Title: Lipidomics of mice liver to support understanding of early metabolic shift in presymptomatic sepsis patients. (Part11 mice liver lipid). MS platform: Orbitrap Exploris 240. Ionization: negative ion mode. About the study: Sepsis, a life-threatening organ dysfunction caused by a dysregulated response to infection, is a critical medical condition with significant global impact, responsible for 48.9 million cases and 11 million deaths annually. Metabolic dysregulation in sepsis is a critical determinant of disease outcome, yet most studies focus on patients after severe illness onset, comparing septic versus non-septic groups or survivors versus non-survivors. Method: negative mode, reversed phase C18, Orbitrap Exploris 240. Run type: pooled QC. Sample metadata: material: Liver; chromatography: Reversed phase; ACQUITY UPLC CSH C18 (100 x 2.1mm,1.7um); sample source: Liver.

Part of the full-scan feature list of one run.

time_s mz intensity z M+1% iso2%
350 1038.078 4.6e5 1 101 105
350 207.837 1.8e5 - - -
351 778.044 8.4e5 1 62 104
351 788.073 5.2e5 1 72 83
351 770.014 3.3e5 1 52 53
351 768.015 2.4e5 1 48 -
351 733.550 1.8e5 1 51 -
351 798.102 1.7e5 1 64 -
351 1053.133 1.5e5 - - -
351 205.840 1.5e5 - - -
352 741.154 4.5e5 1 44 -
352 808.513 2.4e5 1 70 -
352 819.129 2.0e5 1 60 -
354 884.538 2.8e5 - - -
354 927.521 1.6e5 - - -
355 939.161 9.7e5 - - -
355 940.161 9.6e5 1 76 44
355 836.544 4.9e5 1 50 22
356 903.116 4.1e5 1 75 -
356 892.084 3.6e5 1 71 72
356 876.037 3.1e5 1 65 -
356 891.008 3.0e5 1 72 86
356 902.112 2.7e5 - - -
356 828.154 2.5e5 - - -
356 1066.475 2.1e5 - - -
356 249.978 2.1e5 - - -
356 938.041 1.5e5 1 72 -
356 907.972 1.5e5 - - -
356 914.010 1.5e5 1 62 96
357 833.035 4.3e5 - - -
357 930.011 2.2e5 1 70 -
357 235.926 1.8e5 - - -
357 866.005 1.7e5 1 62 -
357 858.502 1.6e5 - - -
357 655.085 1.4e5 - - -
357 831.112 1.2e6 1 74 88
357 1487.286 9.6e5 1 140 -
357 671.099 6.6e5 1 47 41
357 905.114 6.2e5 1 59 54
357 909.088 5.9e5 1 80 57
357 815.140 5.5e5 - - -
357 930.501 4.9e5 1 57 20
357 936.518 3.3e5 1 46 -
357 826.060 2.4e5 1 78 59
357 999.491 2.3e5 - - -
357 830.153 1.8e5 - - -
357 873.102 1.6e5 - - -
358 868.531 9.2e5 1 48 15
358 802.122 6.1e5 - - -
358 816.141 4.8e5 - - -
358 790.515 3.1e5 1 56 41
358 835.032 3.0e5 1 70 34
358 877.116 1.7e5 - - -
358 843.027 1.7e5 - - -
358 654.088 1.5e5 - - -
359 834.033 2.4e5 - - -
359 928.014 2.3e5 1 82 -
359 852.506 2.1e5 - - -
359 927.093 1.8e5 1 79 -
359 829.155 1.4e5 - - -
360 813.173 1.5e5 - - -
361 1069.095 2.4e5 1 98 81
363 817.152 1.1e6 1 73 66
363 953.122 9.9e5 1 94 82
363 864.069 7.0e5 1 77 78
363 856.041 6.5e5 1 48 34
363 854.041 4.9e5 1 77 -
363 854.494 4.3e5 - - -
363 768.188 2.7e5 - - -
363 829.114 2.6e5 - - -
363 916.465 2.3e5 - - -
363 980.516 5.1e5 - - -
363 874.100 3.6e5 - - -
363 902.520 1.8e5 - - -
364 969.102 1.0e6 - - -
364 723.145 7.7e5 1 40 -
364 773.203 5.3e5 1 72 -
364 971.099 4.5e5 - - -
364 840.531 3.5e5 1 62 47
364 1116.492 2.0e5 - - -
365 976.134 1.3e6 1 97 -
365 918.547 1.1e6 1 44 -
365 828.560 2.4e5 - - -
365 683.172 1.3e6 1 61 52
365 639.126 8.1e5 1 58 -
366 567.087 5.4e5 - - -
366 921.179 5.4e5 - - -
367 989.208 7.6e5 1 83 -
367 979.131 6.0e5 - - -
367 945.202 1.5e6 1 67 -
367 997.161 1.1e6 - - -
367 299.044 9.5e5 - - -
367 902.215 9.2e5 - - -
367 874.181 6.5e5 - - -
368 912.194 1.1e6 1 75 -
368 201.071 9.9e5 - - -
368 655.158 6.2e5 - - -
368 869.130 5.9e5 - - -
368 227.495 5.2e5 - - -
368 317.072 4.6e5 - - -
